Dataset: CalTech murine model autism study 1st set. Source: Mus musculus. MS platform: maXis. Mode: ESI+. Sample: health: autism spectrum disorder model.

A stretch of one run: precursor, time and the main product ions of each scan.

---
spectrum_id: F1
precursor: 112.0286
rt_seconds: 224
msms:
  112.0281: 100
  93.0197: 48
  88.0242: 32
  97.0276: 28
  79.0188: 18
  99.0197: 18
  84.0171: 9
  100.0325: 9
  90.0120: 7
  109.0257: 6
  108.0108: 6
  90.9486: 2
  105.1310: 2

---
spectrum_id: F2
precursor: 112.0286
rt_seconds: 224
msms:
  112.0280: 100
  99.0193: 38
  93.0197: 30
  97.0277: 18
  88.0227: 16
  97.0091: 9
  79.0180: 7
  85.0197: 6
  90.0167: 6
  98.0160: 5
  107.0209: 3

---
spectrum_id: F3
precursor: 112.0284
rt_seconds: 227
msms:
  112.0287: 100
  99.0209: 30
  88.0235: 26
  93.0210: 20
  106.0178: 10
  100.0295: 9
  102.0261: 9
  88.9511: 8
  98.0134: 7
  97.0259: 7
  103.0258: 7
  107.0125: 7
  109.0174: 6
  87.0045: 5
  84.0138: 5
  90.0148: 4

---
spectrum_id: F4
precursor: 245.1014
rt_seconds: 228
msms:
  245.0988: 100
  149.0134: 29
  227.0333: 23
  131.0004: 19
  167.0210: 12
  220.9055: 12
  221.1433: 12
  131.0855: 11
  163.0645: 11
  198.9987: 11
  209.0064: 11
  171.0116: 10
  191.0844: 10
  198.0200: 10
  186.9366: 8
  190.1670: 8

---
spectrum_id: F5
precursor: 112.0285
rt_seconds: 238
msms:
  112.0292: 100
  84.0137: 20
  97.0287: 12
  93.0209: 11
  99.0204: 10
  88.0229: 10
  97.0096: 9
  100.0346: 8
  79.0192: 6
  103.0262: 5
  109.0424: 4
  101.0151: 4
  107.0240: 4
  90.0176: 4
  90.9433: 3

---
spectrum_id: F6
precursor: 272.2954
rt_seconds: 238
msms:
  272.2964: 100
  167.0217: 11
  149.0210: 9
  193.9837: 9
  220.1203: 9
  221.1107: 9
  249.0594: 8
  262.1827: 8
  79.0221: 7
  202.1098: 7
  198.2202: 6
  178.9979: 6
  193.0052: 6
  123.0541: 5
  267.1636: 5
  172.0641: 5
  191.1068: 5
  133.1024: 5
  188.9692: 5
  199.0076: 3

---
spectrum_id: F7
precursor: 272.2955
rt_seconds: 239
msms:
  272.2960: 100
  168.0376: 15
  135.0061: 10
  173.9470: 10
  219.0055: 10
  206.0789: 8
  215.0245: 8
  261.1292: 8
  240.9055: 8
  202.9566: 7
  149.0143: 7
  162.0779: 7
  255.2874: 6
  269.0334: 6
  186.0967: 6
  230.1388: 6
  173.0804: 6
  254.2866: 5
  204.9963: 5
  256.2907: 5
  209.0374: 5
  181.0376: 3

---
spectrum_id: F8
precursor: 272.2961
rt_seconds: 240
msms:
  272.2949: 100
  149.0151: 12
  135.0078: 11
  110.1418: 9
  197.0264: 9
  182.0801: 9
  228.9608: 8
  247.0945: 8
  150.0535: 8
  171.0167: 8
  173.0002: 8
  230.0374: 8
  145.0493: 7
  212.2148: 7
  93.0736: 6
  140.9597: 6
  162.9416: 6
  175.0860: 6
  248.9997: 5
  208.0054: 4
  210.9999: 4

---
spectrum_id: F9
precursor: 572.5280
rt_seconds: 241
msms:
  526.5095: 100
  526.9876: 28
  442.4799: 27
  407.0802: 20
  455.4965: 15
  310.9794: 15
  540.5295: 14
  443.0690: 14
  296.9621: 13
  317.1766: 13
  320.7864: 13
  369.0110: 13
  504.2991: 13
  535.5264: 13
  150.9489: 12
  249.9260: 12
  408.9411: 12
  563.9744: 12
  148.8965: 11
  341.2575: 11
  507.4921: 11
  512.0681: 11

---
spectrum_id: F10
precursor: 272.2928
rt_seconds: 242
msms:
  272.2924: 100
  97.0623: 19
  149.0142: 15
  104.1061: 15
  157.0845: 12
  211.9726: 11
  232.9252: 10
  201.9314: 9
  253.0734: 9
  267.9317: 9
  226.9481: 8
  248.9659: 7
  156.9482: 6
  130.9989: 5

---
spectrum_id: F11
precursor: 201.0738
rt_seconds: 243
msms:
  201.0758: 100
  131.0298: 28
  178.0748: 27
  197.1302: 23
  87.0313: 22
  165.0847: 21
  191.0186: 19
  108.0463: 18
  160.1375: 18
  194.9823: 15
  80.9475: 14
  176.9732: 14
  102.0875: 14
  143.9837: 13
  131.9657: 12
  177.9526: 11
  173.0922: 9

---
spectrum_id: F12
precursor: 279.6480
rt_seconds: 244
msms:
  184.0697: 100
  132.1067: 90
  161.0054: 90
  180.9720: 84
  252.8994: 84
  83.0847: 74
  93.0706: 70
  154.1264: 70
  172.9779: 68
  113.0586: 64
  254.9527: 64
  167.0443: 60
  245.1802: 58
  245.2171: 58
  176.0464: 56
  263.0064: 54
  177.0191: 52
  234.9874: 50
  159.0601: 48
  205.0871: 48
  167.9253: 44
  130.9951: 42

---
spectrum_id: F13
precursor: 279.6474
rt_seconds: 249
msms:
  184.0727: 100
  104.1069: 61
  172.9551: 43
  240.0997: 39
  228.9795: 35
  216.9797: 32
  136.9312: 30
  180.9603: 30
  124.9986: 29
  244.0273: 27
  86.0980: 26
  162.9456: 25
  167.0463: 23
  157.9355: 22
  107.9173: 20
  154.9414: 20
  158.0444: 19
  197.0847: 19
  246.9870: 19
  270.7052: 18
  259.1015: 18
  193.1729: 17

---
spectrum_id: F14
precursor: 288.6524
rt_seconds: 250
msms:
  274.0165: 100
  184.0701: 85
  240.0986: 84
  188.9360: 78
  162.9452: 77
  256.0067: 77
  237.9938: 74
  153.0009: 71
  227.2037: 59
  175.1477: 57
  139.0078: 55
  83.0838: 52
  174.9662: 52
  181.0547: 51
  233.0530: 49
  263.0062: 49
  287.1294: 46
  212.9360: 45
  243.1066: 43
  233.0849: 42
  259.0416: 42
  186.9091: 41

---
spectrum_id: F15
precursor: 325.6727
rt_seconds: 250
msms:
  289.1578: 100
  280.1534: 46
  184.0730: 27
  228.9771: 24
  167.0403: 21
  240.1006: 20
  83.0885: 20
  131.0000: 18
  285.1100: 14
  104.1038: 13
  165.8280: 12
  247.0879: 12
  204.0326: 10
  304.1303: 10
  315.1702: 10
  128.0638: 9
  245.0808: 9
  248.9930: 9
  296.0473: 9
  180.9606: 9
  198.9721: 9
  119.0794: 9

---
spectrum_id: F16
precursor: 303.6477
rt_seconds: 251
msms:
  184.0763: 100
  104.1088: 71
  198.9691: 67
  130.9980: 47
  91.0541: 46
  217.1016: 46
  240.0954: 43
  134.0789: 42
  295.1479: 33
  239.9810: 30
  255.1314: 27
  157.1006: 26
  221.1483: 26
  228.0007: 26
  237.0610: 26
  251.2018: 26
  91.0332: 25
  112.1158: 25
  116.9580: 25
  206.0568: 25
  170.0190: 24
  180.9530: 24

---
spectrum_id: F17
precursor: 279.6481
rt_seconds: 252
msms:
  184.0738: 100
  216.9838: 99
  104.1070: 65
  138.8759: 65
  220.1066: 55
  131.0025: 52
  162.9487: 50
  225.0598: 48
  240.0972: 48
  198.9679: 45
  234.9976: 45
  125.0012: 44
  86.0944: 43
  88.1025: 43
  163.0298: 43
  82.0750: 40
  180.9621: 40
  112.9914: 39
  209.0927: 38
  105.0690: 36
  223.0847: 36
  263.2324: 35

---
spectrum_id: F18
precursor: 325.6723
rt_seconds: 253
msms:
  280.1506: 100
  289.1526: 57
  184.0739: 29
  307.6738: 17
  167.0522: 15
  323.6550: 15
  288.8507: 14
  264.9334: 12
  237.1140: 12
  284.8943: 12
  325.6723: 11
  272.0000: 10
  243.0306: 10
  240.0998: 9
  81.0725: 9
  251.0111: 9
  285.2423: 9
  134.8812: 8
  253.2757: 8
  287.7998: 8
  180.9607: 7
  289.2086: 7

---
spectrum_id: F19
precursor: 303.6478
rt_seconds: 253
msms:
  212.2419: 100
  156.0283: 62
  229.0449: 62
  104.1077: 60
  118.0885: 48
  184.0755: 48
  289.1182: 41
  137.0076: 40
  265.8127: 40
  166.0641: 39
  296.1476: 39
  112.0314: 35
  201.0931: 35
  238.9170: 35
  291.1746: 35
  228.9847: 32
  234.0500: 29
  202.9143: 28
  282.7310: 28
  288.2099: 28
  133.0915: 27
  208.0009: 27

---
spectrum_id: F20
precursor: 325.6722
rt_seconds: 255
msms:
  280.1649: 100
  276.0450: 98
  247.0883: 82
  289.1554: 80
  298.9634: 78
  290.1572: 76
  124.1203: 71
  157.1188: 69
  280.1247: 67
  157.0223: 64
  118.9148: 62
  177.1076: 62
  185.1457: 60
  189.0775: 60
  270.9706: 60
  149.0121: 53
  251.0324: 53
  318.1878: 53
  193.1008: 51
  240.1002: 51
  251.1304: 49
  254.9908: 49

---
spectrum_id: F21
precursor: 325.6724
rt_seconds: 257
msms:
  280.1505: 100
  289.1597: 92
  240.0988: 78
  245.2238: 59
  259.1161: 53
  163.0125: 43
  198.9606: 43
  256.0007: 41
  149.0099: 38
  119.0872: 37
  167.1460: 37
  193.0801: 37
  235.9896: 37
  244.9509: 37
  229.0772: 36
  313.0339: 34
  181.0230: 33
  279.7520: 32
  293.1936: 29
  198.0193: 26
  273.0140: 26
  184.0742: 22

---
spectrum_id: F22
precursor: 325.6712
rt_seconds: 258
msms:
  289.1496: 100
  280.1446: 74
  184.0747: 70
  314.0714: 43
  86.0981: 42
  161.1355: 41
  297.1078: 40
  95.0173: 36
  125.9211: 36
  178.0513: 35
  96.0898: 31
  285.2859: 31
  151.1470: 30
  250.0876: 30
  279.8897: 29
  300.1306: 29
  172.9517: 28
  290.1559: 28
  152.9448: 26
  191.0133: 25
  275.7711: 25
  177.1363: 24

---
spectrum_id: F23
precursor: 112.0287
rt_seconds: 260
msms:
  112.0275: 100
  99.0185: 33
  93.0192: 28
  97.0289: 25
  88.0234: 17
  100.0373: 13
  88.0094: 11
  98.0009: 9
  79.0219: 9
  84.0127: 7
  107.0236: 7
  97.0108: 7
  91.0304: 6

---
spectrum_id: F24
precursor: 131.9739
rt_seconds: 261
msms:
  112.0286: 100
  121.0302: 16
  98.0196: 11
  87.0441: 10
  122.0175: 10
  87.1034: 10
  89.9645: 8
  93.0175: 8
  113.9619: 7

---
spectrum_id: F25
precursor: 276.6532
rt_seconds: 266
msms:
  256.0017: 100
  216.9806: 94
  246.9941: 77
  104.1077: 70
  228.9805: 70
  184.0761: 67
  219.1767: 53
  267.7985: 52
  167.0438: 50
  172.9543: 47
  181.0466: 38
  190.9629: 38
  198.9587: 38
  124.9986: 36
  227.0928: 36
  229.9860: 35
  275.0231: 33
  112.9880: 32
  167.0278: 29
  254.9934: 29
  195.0324: 26
  239.2349: 24

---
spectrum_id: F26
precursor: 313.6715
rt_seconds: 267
msms:
  313.6723: 100
  184.0732: 33
  277.1590: 22
  130.9997: 13
  139.0333: 11
  167.0445: 9
  258.0482: 8
  268.1509: 7
  216.9825: 7
  286.1625: 7
  198.9704: 7
  124.9941: 7
  149.0128: 7
  205.0470: 6
  104.1063: 6
  255.0015: 6
  256.0069: 6
  254.8431: 6
  275.9416: 6
  245.0982: 5
  277.3049: 4
  200.9749: 4

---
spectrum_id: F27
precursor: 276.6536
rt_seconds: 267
msms:
  184.0781: 100
  180.9578: 65
  158.1716: 61
  172.9525: 61
  216.9711: 60
  240.1003: 58
  271.7807: 52
  104.1081: 50
  136.9340: 50
  210.9679: 47
  81.0685: 44
  105.1071: 42
  162.9471: 42
  167.0421: 42
  198.9682: 42
  195.0370: 40
  228.9739: 40
  240.2439: 40
  246.9844: 40
  131.0033: 39
  275.1073: 39
  187.0598: 37

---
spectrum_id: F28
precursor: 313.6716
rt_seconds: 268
msms:
  313.6720: 100
  277.1545: 26
  184.0726: 18
  216.9789: 14
  198.9643: 11
  256.0042: 11
  286.1583: 11
  104.1061: 10
  240.0999: 9
  268.1454: 7
  154.9402: 6
  112.9917: 6
  228.9798: 6
  258.0168: 5
  276.8599: 5
  277.2687: 5
  180.0458: 4
  210.9702: 4
  124.9995: 4
  177.0118: 4
  130.9976: 4
  150.0144: 4

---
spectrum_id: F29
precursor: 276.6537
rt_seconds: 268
msms:
  184.0780: 100
  198.9668: 83
  86.0943: 60
  196.9353: 54
  228.9795: 46
  270.0385: 39
  118.9316: 36
  223.0776: 34
  270.1480: 34
  189.0413: 32
  216.9903: 31
  116.0034: 29
  168.0520: 28
  230.1456: 28
  171.9418: 26
  261.0605: 26
  244.0313: 24
  275.0995: 24
  207.0465: 23
  166.8412: 21
  136.9319: 20
  224.1082: 20

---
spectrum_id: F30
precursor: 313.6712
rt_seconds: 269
msms:
  313.6721: 100
  184.0730: 41
  286.1590: 21
  277.1552: 19
  276.8580: 14
  136.9314: 11
  240.1037: 10
  167.0463: 9
  81.9146: 9
  198.9643: 9
  297.1611: 8
  246.9889: 8
  216.9734: 7
  300.1518: 7
  139.0265: 7
  97.1029: 7
  273.0086: 6
  177.0368: 6
  184.0442: 6
  278.1374: 6
  226.0109: 6
  267.8484: 6

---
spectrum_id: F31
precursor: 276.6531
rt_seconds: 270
msms:
  216.9948: 100
  149.0121: 79
  180.9615: 73
  198.0191: 71
  228.9775: 71
  224.1122: 62
  218.1140: 57
  136.9273: 55
  146.9701: 55
  107.0717: 54
  257.0046: 54
  266.7363: 54
  234.0263: 52
  275.1404: 52
  167.0459: 50
  187.0781: 50
  248.9715: 50
  181.0244: 48
  241.1338: 48
  275.0003: 48
  81.0723: 46
  105.0718: 46

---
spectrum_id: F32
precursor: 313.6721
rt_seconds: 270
msms:
  313.6733: 100
  277.1549: 29
  104.1050: 20
  184.0768: 15
  136.9302: 13
  296.0618: 12
  297.1677: 11
  149.0599: 10
  286.1588: 10
  180.9879: 8
  269.1699: 8
  149.0181: 8
  267.8849: 8
  245.9786: 7
  180.9566: 7
  172.9519: 7
  118.9206: 7
  284.0196: 7
  85.0491: 6
  235.0575: 6
  254.9570: 6
  294.8685: 6

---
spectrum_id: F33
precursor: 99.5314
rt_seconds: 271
msms:
  96.0092: 100
  97.0307: 84
  87.0051: 39
  79.0109: 38
  96.1174: 33
  88.0228: 28

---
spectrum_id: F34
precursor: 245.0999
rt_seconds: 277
msms:
  245.0998: 100
  237.1369: 19
  167.0225: 16
  112.0311: 15
  139.0517: 14
  196.0223: 13
  188.1204: 12
  126.0240: 11
  157.0081: 10
  184.9907: 10
  223.0483: 10
  243.2795: 9
  227.0068: 8
  180.9814: 8
  186.9295: 7
  222.9938: 6

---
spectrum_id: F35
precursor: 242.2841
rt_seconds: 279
msms:
  242.2865: 100
  199.0078: 14
  233.0316: 11
  207.0557: 10
  128.9447: 7
  153.0881: 7
  80.9231: 6
  187.0309: 5

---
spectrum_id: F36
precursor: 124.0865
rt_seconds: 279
msms:
  124.0894: 100
  121.0391: 9

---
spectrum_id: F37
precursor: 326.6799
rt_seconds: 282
msms:
  290.1618: 100
  326.6751: 96
  234.0073: 37
  234.2272: 37
  243.0336: 34
  167.0477: 32
  302.0284: 31
  165.0285: 30
  205.0420: 30
  324.1078: 29
  280.8982: 27
  281.1626: 27
  247.0733: 26
  261.1884: 26
  195.1927: 25
  241.9490: 25
  121.0995: 24
  188.9818: 24
  216.0927: 23
  254.1089: 23
  235.0933: 22
  278.2217: 22

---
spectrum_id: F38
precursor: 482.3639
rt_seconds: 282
msms:
  482.3587: 100
  184.0741: 38
  104.1066: 27
  419.2635: 11
  480.3593: 11
  339.2972: 10
  124.9961: 9
  454.1554: 8
  427.2292: 7
  375.1748: 7
  391.2009: 7
  418.7075: 7
  342.8910: 7
  388.0586: 7
  316.1304: 6
  424.8974: 6
  430.4939: 6
  105.1109: 6
  200.8658: 6
  318.9154: 6
  480.3110: 6
  271.0016: 6

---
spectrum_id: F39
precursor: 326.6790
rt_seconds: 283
msms:
  290.1637: 100
  184.0746: 34
  296.0663: 20
  264.9585: 16
  167.0430: 16
  281.9521: 16
  275.1213: 15
  286.1228: 15
  243.8256: 13
  130.9977: 13
  225.0720: 12
  272.1564: 12
  130.9331: 11
  267.0453: 11
  309.2288: 10
  80.9472: 9
  140.9608: 9
  318.6767: 9
  224.1009: 9
  255.0119: 9
  136.9305: 8
  169.0212: 8

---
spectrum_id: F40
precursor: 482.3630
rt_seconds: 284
msms:
  482.3626: 100
  480.3472: 75
  104.1060: 22
  124.9968: 22
  339.3069: 17
  480.3049: 13
  393.9610: 12
  301.9598: 11
  358.0945: 11
  403.0385: 10
  407.0582: 10
  310.9558: 10
  434.2658: 10
  439.0292: 9
  184.0737: 9
  244.0755: 9
  275.1208: 9
  417.7630: 9
  463.3605: 9
  307.1317: 8
  327.6867: 8
  446.4798: 8

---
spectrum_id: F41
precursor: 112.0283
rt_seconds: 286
msms:
  112.0282: 100
  97.0283: 51
  93.0190: 39
  88.0217: 32
  107.0229: 17
  99.0229: 12
  98.0171: 10
  103.0235: 10
  102.0323: 9
  106.0159: 9
  95.9262: 9
  100.0332: 8

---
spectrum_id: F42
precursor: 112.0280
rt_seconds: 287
msms:
  112.0282: 100
  88.0242: 48
  97.0282: 23
  98.0202: 20
  93.0198: 17
  79.0215: 12
  99.0218: 11
  106.0331: 7
  88.0021: 7
  100.0127: 6
  107.0167: 6
  110.0189: 5
  109.0214: 4

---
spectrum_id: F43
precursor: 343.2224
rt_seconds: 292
msms:
  343.2262: 100
  341.2563: 23
  177.0098: 22
  248.0347: 14
  341.2238: 14
  250.8165: 14
  282.2819: 13
  249.0265: 13
  300.9937: 13
  153.0143: 11
  274.8376: 10
  341.0947: 10
  163.0589: 10
  244.9222: 10
  253.2039: 9
  341.1931: 9
  265.0745: 9
  313.0224: 9
  325.6551: 9
  201.1303: 8
  335.3754: 8
  327.2800: 7

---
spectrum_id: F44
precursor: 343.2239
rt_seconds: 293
msms:
  343.2249: 100
  341.2539: 24
  177.0073: 15
  108.0831: 14
  279.9359: 13
  187.9885: 12
  185.0306: 12
  286.9377: 12
  303.1073: 12
  312.3170: 12
  198.1353: 11
  184.0772: 9
  306.1334: 8
  157.0598: 8
  179.0174: 8
  308.0815: 8
  341.0459: 8
  200.9234: 7
  211.0642: 7
  240.1595: 7
  288.8166: 7
  302.1276: 7

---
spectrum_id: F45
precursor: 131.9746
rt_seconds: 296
msms:
  112.0284: 100
  90.0107: 17
  97.0308: 15
  93.0196: 13
  122.0246: 12
  126.9624: 11
  126.9237: 9
  119.8803: 7

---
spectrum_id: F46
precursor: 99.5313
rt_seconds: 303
msms:
  96.0104: 100
  79.0212: 62
  88.0224: 54
  87.0028: 36
  87.0763: 36

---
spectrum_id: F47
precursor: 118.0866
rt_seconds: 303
msms:
  118.0884: 100
  114.0330: 9
  96.0142: 7
  107.0146: 5

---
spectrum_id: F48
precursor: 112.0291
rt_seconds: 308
msms:
  112.0281: 100
  88.0237: 14
  79.0171: 11
  99.0216: 7
  100.0325: 7
  97.0286: 7
  80.0093: 7
  89.0114: 7
  98.0151: 7
  96.9836: 6
  93.0202: 6
  82.9781: 5
  91.0286: 3
  103.0230: 3

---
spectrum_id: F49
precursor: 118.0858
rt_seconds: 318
msms:
  118.0862: 100
  97.4885: 16

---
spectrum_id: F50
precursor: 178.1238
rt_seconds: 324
msms:
  178.1243: 100
  149.0665: 13
  136.0820: 8
  101.0058: 7
  131.0044: 7
  149.0097: 6

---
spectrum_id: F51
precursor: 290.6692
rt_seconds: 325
msms:
  289.1196: 100
  180.9625: 94
  223.0888: 89
  227.2038: 83
  223.1147: 81
  240.0309: 78
  183.1776: 75
  281.8138: 75
  124.9980: 72
  184.1317: 72
  208.8515: 72
  112.9939: 69
  282.1633: 67
  141.0071: 64
  167.0289: 64
  171.0099: 64
  243.1432: 64
  256.0036: 64
  287.0882: 64
  242.9831: 53
  172.9535: 50
  180.0242: 50

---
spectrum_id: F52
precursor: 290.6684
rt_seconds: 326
msms:
  184.0739: 100
  289.1195: 52
  125.1273: 48
  289.1616: 46
  254.1178: 45
  172.9440: 43
  215.0254: 43
  288.7474: 43
  227.1988: 42
  275.1166: 42
  136.9246: 40
  240.1113: 40
  244.0250: 40
  119.0003: 39
  188.9246: 36
  199.1071: 34
  272.8849: 33
  224.1024: 31
  237.0636: 30
  248.0844: 27
  171.0123: 25
  197.1075: 21

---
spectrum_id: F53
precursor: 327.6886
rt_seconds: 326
msms:
  327.6872: 100
  299.6773: 25
  291.1707: 16
  184.0732: 14
  228.9788: 6
  225.0720: 5
  307.2183: 5
  185.0826: 5
  240.1015: 5
  326.1700: 4
  149.0131: 4
  294.0530: 4
  300.1299: 4
  175.0395: 4
  270.1329: 4
  150.0646: 4
  242.9538: 4
  291.3484: 4
  101.0407: 4
  163.0165: 4
  216.9800: 4
  290.8759: 4

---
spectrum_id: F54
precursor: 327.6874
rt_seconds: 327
msms:
  327.6862: 100
  299.6711: 27
  184.0699: 22
  291.1666: 22
  300.1804: 21
  104.1094: 18
  210.9690: 18
  131.0019: 15
  228.9778: 11
  256.0018: 10
  240.0948: 9
  125.0014: 8
  133.0853: 7
  169.0444: 7
  272.8399: 7
  291.9735: 7
  274.0113: 7
  192.9534: 7
  291.1225: 7
  158.9263: 6
  159.0394: 6
  220.9916: 6

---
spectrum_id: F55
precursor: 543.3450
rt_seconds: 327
msms:
  543.3471: 100
  487.2775: 96
  104.1065: 59
  341.3066: 24
  488.2814: 21
  146.9841: 10
  105.1092: 6
  198.9709: 6
  506.3664: 5
  216.9769: 5
  508.0197: 4
  341.2397: 4
  86.0965: 4
  503.2458: 4
  495.2454: 4
  487.1725: 3
  487.2126: 3
  498.9844: 3
  500.5348: 3
  184.0741: 3
  164.9957: 3
  340.0965: 3

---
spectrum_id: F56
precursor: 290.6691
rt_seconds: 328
msms:
  282.8618: 100
  227.1981: 80
  223.1221: 78
  232.8941: 78
  167.0209: 74
  150.0677: 71
  282.1742: 69
  184.0788: 67
  233.9907: 67
  289.1650: 65
  228.2076: 61
  158.0398: 57
  197.1326: 55
  138.0085: 53
  228.9890: 51
  216.9796: 47
  145.1050: 45
  199.9751: 41
  212.0644: 39
  289.0945: 39
  81.0700: 37
  213.1404: 37

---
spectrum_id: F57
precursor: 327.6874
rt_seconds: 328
msms:
  327.6888: 100
  299.6777: 44
  291.1729: 44
  112.9924: 22
  184.0723: 19
  300.1805: 17
  281.8146: 10
  290.8810: 10
  290.3148: 10
  234.9915: 9
  130.9604: 9
  314.0699: 9
  160.2001: 8
  136.9268: 8
  281.9642: 7
  158.0357: 7
  178.0920: 6
  167.0397: 6
  181.0252: 6
  198.9664: 6
  325.3973: 6
  130.9967: 6

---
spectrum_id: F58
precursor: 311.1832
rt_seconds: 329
msms:
  307.6722: 100
  267.2728: 87
  300.1740: 87
  274.0912: 67
  138.0558: 59
  167.0414: 54
  298.8555: 53
  237.1687: 51
  309.1279: 51
  95.0849: 44
  196.9312: 44
  149.0198: 43
  291.1724: 43
  252.0445: 41
  308.1580: 41
  219.0194: 40
  270.9682: 40
  287.2063: 40
  299.0378: 40
  244.8857: 39
  184.0740: 37
  128.9635: 34

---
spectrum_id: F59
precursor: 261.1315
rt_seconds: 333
msms:
  261.1331: 100
  223.0536: 65
  149.0146: 25
  177.0084: 17
  97.1034: 14
  130.9992: 12
  186.9911: 12
  214.9972: 11
  153.0090: 10
  118.9624: 10
  183.0358: 8
  205.0385: 8
  179.9582: 7
  241.0610: 7

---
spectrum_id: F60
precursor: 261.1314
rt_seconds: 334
msms:
  261.1310: 100
  223.0458: 33
  149.0114: 28
  236.0150: 17
  148.9043: 16
  131.0018: 15
  240.9538: 15
  135.1207: 14
  222.2825: 12
  179.0429: 11
  115.9974: 10
  147.0750: 10
  184.9874: 10
  224.0495: 9
  200.8957: 9
  248.1051: 9
  112.9744: 8
  222.8936: 8
  134.0214: 8
  168.9715: 8
  243.1077: 8
  202.9989: 7

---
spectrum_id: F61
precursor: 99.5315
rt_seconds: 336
msms:
  87.0056: 100
  96.0082: 74
  90.9476: 46
  97.0263: 37
  78.0015: 35
  88.0244: 29
  79.9562: 18

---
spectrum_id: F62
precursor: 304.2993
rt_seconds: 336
msms:
  304.3017: 100
  291.1776: 9
  184.0769: 8
  300.1778: 8
  300.9346: 8
  190.9581: 7
  266.9650: 7
  210.8131: 7
  113.0585: 6
  217.0734: 6
  137.0071: 6
  180.9566: 6
  302.2631: 6
  80.0508: 5
  283.2001: 5
  176.9549: 5
  263.0041: 5
  216.9859: 5
  244.9513: 5
  283.0309: 5
  249.0669: 4
  302.1731: 4

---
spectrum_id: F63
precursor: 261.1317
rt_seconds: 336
msms:
  261.1328: 100
  177.0219: 11
  149.0126: 10
  136.0086: 9
  168.0267: 8
  168.9735: 8
  167.0199: 7
  218.9542: 7
  97.1037: 6
  241.8897: 4
